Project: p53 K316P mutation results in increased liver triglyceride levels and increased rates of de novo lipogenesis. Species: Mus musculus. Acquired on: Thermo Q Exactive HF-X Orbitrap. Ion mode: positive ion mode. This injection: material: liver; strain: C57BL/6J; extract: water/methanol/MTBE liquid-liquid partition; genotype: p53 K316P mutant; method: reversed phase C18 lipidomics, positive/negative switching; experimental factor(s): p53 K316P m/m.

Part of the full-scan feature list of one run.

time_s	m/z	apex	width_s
753	861.7430	3.6e6	7
753	215.1801	2.7e6	5
753	820.7305	2.0e6	5
753	705.5010	1.6e6	12
753	841.6323	1.0e6	12
753	327.2533	9.9e5	10
753	592.5021	9.5e5	15
753	524.4770	8.8e5	8
753	930.8502	8.6e5	8
753	1124.8242	7.4e5	19
753	650.5230	7.2e5	5
755	201.1641	3.0e7	7
755	1071.9098	1.9e7	5
755	227.1797	1.6e7	8
755	525.4672	1.4e7	8
755	214.1719	9.6e6	8
755	663.4543	7.9e6	11
755	200.1517	7.0e6	5
755	239.1798	6.8e6	7
755	254.2030	6.2e6	7
755	211.1485	5.1e6	8
755	912.7659	4.8e6	14
755	738.6199	4.0e6	6
755	241.1954	3.7e6	7
755	793.6855	3.3e6	5
755	226.1720	3.3e6	7
755	225.1642	2.6e6	7
755	547.4493	2.3e6	5
755	619.5287	2.3e6	16
755	563.4231	2.1e6	5
755	365.2781	2.0e6	12
755	365.1059	1.8e6	41
755	524.4588	1.7e6	10
755	867.6489	1.7e6	17
755	200.1563	1.6e6	5
755	607.3915	1.5e6	11
755	643.5270	1.3e6	18
755	641.5124	1.2e6	19
755	860.7366	1.1e6	11
755	619.3115	1.0e6	19
755	290.2692	1.0e6	49
755	487.2318	1.0e6	6
755	531.2587	1.0e6	10
755	429.3195	9.0e5	11
755	776.5238	9.0e5	7
755	639.4979	8.9e5	17
755	864.7634	7.6e5	12
756	624.6297	2.0e7	7
756	647.6153	1.4e7	6
756	606.6193	9.2e6	6
756	690.6379	6.1e6	8
756	684.6288	5.0e6	6
756	804.6847	4.0e6	7
756	716.6543	3.2e6	6
756	748.6450	2.5e6	7
756	863.6958	1.8e6	21
756	675.5543	1.5e6	14
756	425.3635	1.4e6	6
756	537.4886	1.2e6	19
756	745.6327	1.1e6	19
756	563.5044	8.1e5	11
758	851.6995	1.1e7	12
758	722.6305	8.4e6	7
758	668.6560	7.8e6	10
758	727.5865	4.9e6	7
758	644.6349	3.5e6	8
758	676.6606	2.6e6	11
758	696.6138	2.1e6	11
758	449.3624	2.1e6	6
758	753.6011	1.5e6	6
758	701.5705	1.5e6	10
758	746.6658	1.5e6	6
758	397.3321	1.2e6	8
758	774.6626	1.2e6	16
758	878.7343	1.1e6	20
758	633.5079	8.4e5	18
758	863.7514	8.0e5	12
758	226.2171	7.2e5	10
759	895.7375	1.6e7	8
759	855.7447	8.4e6	17
759	921.7524	6.2e6	12
759	886.7513	5.4e6	15
759	881.7605	4.8e6	17
759	869.7220	4.4e6	15
759	891.7066	4.3e6	15
759	917.7239	4.3e6	25
759	911.7110	2.6e6	7
759	613.4829	2.2e6	14
759	706.6707	2.0e6	8
759	917.7976	1.6e6	12
759	907.6805	1.6e6	12
759	933.6930	1.2e6	17
759	1467.9962	1.1e6	10
759	892.7886	7.7e5	6
760	264.2690	2.8e7	7
760	600.6090	2.6e7	7
760	1294.2357	1.7e7	6
760	674.5837	1.1e7	7
760	588.6089	4.4e6	7
760	642.6385	3.5e6	6
760	1014.7555	3.3e6	6
760	723.7356	3.0e6	6
760	791.6168	2.9e6	10
760	969.6956	1.8e6	11
760	1183.0714	1.4e6	7
760	630.5557	7.1e5	10
760	662.6461	6.7e5	8
762	607.5670	2.6e7	7
762	760.6460	1.7e7	7
762	647.5596	1.3e7	8
762	620.7073	9.9e6	7
762	765.6024	9.4e6	6
762	813.6876	6.4e6	12
762	964.7411	6.1e6	11
762	648.6303	5.0e6	10
762	634.6504	4.6e6	7
762	834.6034	3.4e6	15
762	862.6932	3.2e6	19
762	395.3527	2.7e6	7
762	367.3215	2.2e6	6
762	812.6761	1.9e6	10
762	910.7521	1.5e6	15
762	565.5202	1.0e6	16
762	932.7865	9.1e5	10
762	369.3521	8.1e5	17
762	848.7715	8.0e5	21
763	631.5645	8.9e6	8
763	808.7033	8.4e6	7
763	591.5718	7.4e6	8
763	339.2898	7.1e6	10
763	919.6795	4.8e6	12
763	646.6501	3.2e6	7
763	826.7157	2.5e6	6
763	698.6675	2.3e6	7
763	798.6627	2.2e6	7
763	642.6044	2.0e6	8
763	906.7711	2.0e6	15
763	766.5370	1.6e6	38
763	688.6234	1.4e6	10
763	626.5231	1.4e6	11
763	1353.3547	1.1e6	10
763	653.5493	1.0e6	19
763	324.3266	7.3e5	18
764	914.7242	1.8e7	19
764	872.7112	1.8e7	7
764	673.5755	1.0e7	7
764	633.5830	9.6e6	10
764	605.5500	8.5e6	8
764	628.5376	6.9e6	15
764	936.7668	5.7e6	8
764	341.3055	5.6e6	10
764	369.3369	4.4e6	6
764	668.6198	4.2e6	7
764	565.5575	3.2e6	6
764	643.6051	3.0e6	7
764	1006.7849	2.9e6	6
764	725.6065	2.8e6	6
764	720.6511	2.6e6	6
764	935.6540	1.9e6	17
764	308.2949	1.9e6	10
764	1032.8003	1.8e6	7
764	792.5552	1.4e6	42
764	468.4135	1.2e6	6
764	663.5327	1.1e6	6
764	496.4450	1.1e6	18
764	790.5354	1.1e6	20
764	521.4573	1.0e6	19
764	339.3455	9.8e5	23
764	957.6971	9.7e5	8
764	834.5302	6.6e5	12
766	689.5709	6.2e6	10
766	685.6165	5.9e6	21
766	608.6344	4.9e6	6
766	920.3122	2.4e6	6
766	962.7806	2.0e6	14
766	789.6197	1.3e6	11
766	705.5436	1.2e6	6
766	550.4922	1.2e6	22
766	967.7416	1.1e6	17
766	946.7556	7.7e5	11
767	1054.2984	8.2e6	6
767	617.5870	3.6e6	6
767	893.6640	2.4e6	11
767	570.4599	1.2e6	6
769	888.7086	9.0e6	12
769	699.5917	6.9e6	8
769	659.5940	5.5e6	7
769	767.6152	5.5e6	10
769	337.2738	4.7e6	8
769	694.6350	4.6e6	6
769	397.3679	4.4e6	6
769	715.5878	4.3e6	16
769	1128.8559	3.3e6	7
770	762.6608	1.7e7	8
770	710.6295	1.4e7	14
770	741.6016	1.4e7	7
770	896.6827	1.4e7	14
770	638.6443	1.2e7	7
770	463.3782	9.3e6	5
770	243.2877	6.8e6	199
770	411.3471	6.5e6	16
770	1040.7699	6.5e6	5
770	439.3787	6.2e6	14
770	911.6537	5.7e6	18
770	874.6989	4.9e6	19
770	437.3628	4.1e6	8
770	757.5748	3.8e6	5
770	995.7098	3.5e6	8
770	690.6762	3.1e6	5
770	1496.9680	2.9e6	11
770	465.3945	2.6e6	12
771	671.5036	2.7e7	7
771	535.3784	2.6e7	7
771	577.4253	2.1e7	7
771	467.3157	2.1e7	7
771	659.5036	2.0e7	7
771	945.6953	1.8e7	8
771	990.7549	1.8e7	10
771	763.6027	1.7e7	7
771	840.6878	1.6e7	7
771	509.3630	1.6e7	7
771	591.4412	1.5e7	7
771	699.5350	1.5e7	7
771	882.7314	1.5e7	7
771	545.5083	1.3e7	7
771	599.5551	1.3e7	7
771	739.5661	1.3e7	7
771	523.3787	1.2e7	7
771	399.2531	1.2e7	7
771	727.5650	1.1e7	7
771	896.7458	1.1e7	7
771	441.3001	1.1e7	7
771	237.1121	1.1e7	7
771	455.3158	9.8e6	7
771	839.6615	9.0e6	7
771	685.5187	7.9e6	7
771	854.7050	7.6e6	7
771	263.1278	7.3e6	7
771	617.4566	7.2e6	7
771	477.4458	7.2e6	7
771	589.4252	6.7e6	7
771	331.1904	6.6e6	7
771	961.6689	6.4e6	8
771	373.2373	6.3e6	7
771	507.3473	6.2e6	7
771	643.4721	6.1e6	7
771	549.3941	5.8e6	5
771	631.4724	5.4e6	5
771	481.3317	5.3e6	7
771	409.3829	5.2e6	7
771	620.6339	5.1e6	5
771	725.5501	4.9e6	4
771	611.5567	4.8e6	5
771	251.1277	4.8e6	5
771	521.3627	4.7e6	5
771	563.4097	4.6e6	5
771	720.6859	4.6e6	8
771	657.4883	4.5e6	7
771	231.1016	4.5e6	5
771	682.6701	4.4e6	7
771	593.4569	4.4e6	7
771	387.2532	4.2e6	5
771	235.0965	4.0e6	5
771	219.1015	3.8e6	5
771	585.5396	3.7e6	5
771	381.2425	3.7e6	7
771	205.0860	3.6e6	5
771	543.4928	3.6e6	5
771	427.2846	3.5e6	5
771	395.3673	3.5e6	7
771	475.4303	3.4e6	5
771	491.4100	3.1e6	11
771	658.6500	3.0e6	8
771	413.2685	2.5e6	5
771	689.6431	2.4e6	7
771	284.3315	1.2e6	40
773	897.7534	1.0e7	14
773	868.7184	4.0e6	8
773	867.7123	3.7e6	10
773	381.3516	3.1e6	5
773	906.8476	2.7e6	5
773	830.6649	2.4e6	5
773	388.3941	1.8e6	89
773	1369.9174	1.6e6	8
773	934.7501	1.5e6	12
774	1467.2500	1.9e7	5
774	1086.7950	3.5e6	26
774	862.7503	2.8e6	11
774	794.6363	2.5e6	19
774	589.4832	2.0e6	37
774	565.5668	1.4e6	23
775	602.6241	2.1e7	7
775	895.6789	1.9e7	18
775	282.2793	1.6e7	8
775	688.6008	1.6e7	5
775	888.7655	1.5e7	11
775	893.7236	1.4e7	11
775	1300.2838	1.2e7	5
775	737.7494	8.5e6	10
775	751.7656	7.5e6	5
775	368.3890	7.3e6	5
775	656.6536	5.9e6	5
775	252.2686	4.6e6	5
775	871.7355	4.4e6	14
775	1740.4805	3.0e6	5
775	885.6377	2.7e6	19
775	836.5449	1.8e6	42
777	684.6141	1.2e7	21
777	869.6638	8.5e6	18
777	914.7808	8.0e6	15
777	712.6818	5.8e6	7
777	615.4986	5.0e6	15
777	1395.9344	4.0e6	10
777	662.6448	3.0e6	7
777	517.4259	2.9e6	12
777	909.6940	2.4e6	12
777	774.6626	2.1e6	8
777	1412.9593	1.6e6	5
777	853.7247	1.4e6	8
778	814.6934	2.0e7	20
778	579.5350	6.9e6	12
778	920.7445	4.3e6	10
778	820.6539	3.8e6	15
778	860.7085	3.2e6	5
778	1571.3303	2.5e6	5
778	1104.8026	2.4e6	22
778	875.7902	2.3e6	54
778	520.4451	1.5e6	8
778	652.5378	1.4e6	16
778	409.3314	1.4e6	14
778	883.6814	1.3e6	8
780	937.6688	2.0e7	12
780	1421.9494	1.9e7	9
780	987.6846	1.4e7	7
780	619.4725	9.7e6	12
780	1438.9754	7.5e6	11
780	1042.7853	4.9e6	5
780	1443.9306	4.3e6	7
780	669.4878	4.0e6	5
780	892.7944	2.7e6	7
780	1001.8374	2.5e6	14
780	1087.7981	2.4e6	26
781	1469.9452	2.7e7	8
781	1016.7703	2.0e7	5
781	1488.9927	6.5e6	8
781	1491.9171	5.9e6	7
781	338.3418	3.6e6	60
781	428.2847	2.7e6	93
781	970.7698	2.6e6	5
781	857.7561	2.4e6	22
781	1513.9116	2.3e6	9
781	883.7773	2.2e6	14
781	958.7864	1.9e6	8
781	835.6179	1.6e6	12
781	655.5667	1.4e6	7
781	1050.8523	1.4e6	5
782	646.6498	2.5e7	12
782	686.6442	3.8e6	8
782	724.6452	3.4e6	8
782	886.7500	3.4e6	8
782	628.6392	2.6e6	8
782	544.4448	1.8e6	15
782	698.6278	1.5e6	16
784	1519.9614	2.6e7	7
784	1129.3181	1.9e7	7
784	1128.3167	1.6e7	7
784	635.6534	9.2e6	5
784	750.6610	6.4e6	7
784	704.6914	5.7e6	7
784	1541.9404	5.0e6	7
784	776.6764	4.4e6	7
784	664.6595	4.3e6	12
784	1000.8338	4.0e6	12
784	910.7442	3.1e6	11
784	1563.9242	2.0e6	5
784	913.7696	1.9e6	14
784	429.3190	1.3e6	12
784	919.8116	9.9e5	5
785	849.6973	2.3e7	17
785	569.4566	2.0e7	16
785	882.7331	1.2e7	5
785	887.6538	1.2e7	11
785	696.6863	7.3e6	7
785	995.3316	3.2e6	5
785	678.6753	2.8e6	11
785	994.3315	2.4e6	5
785	873.7741	2.0e6	49
785	908.7737	1.8e6	7
785	809.5876	1.7e6	12
785	803.6960	1.4e6	7
785	537.4884	1.4e6	8
785	619.5281	1.1e6	9
786	913.6684	2.5e7	9
786	1541.0297	3.6e6	5
786	986.8209	3.0e6	15
786	885.7379	1.2e6	11
788	845.6635	1.2e7	14
788	213.1639	9.1e6	7
788	1435.9667	7.9e6	7
788	938.7779	7.7e6	8
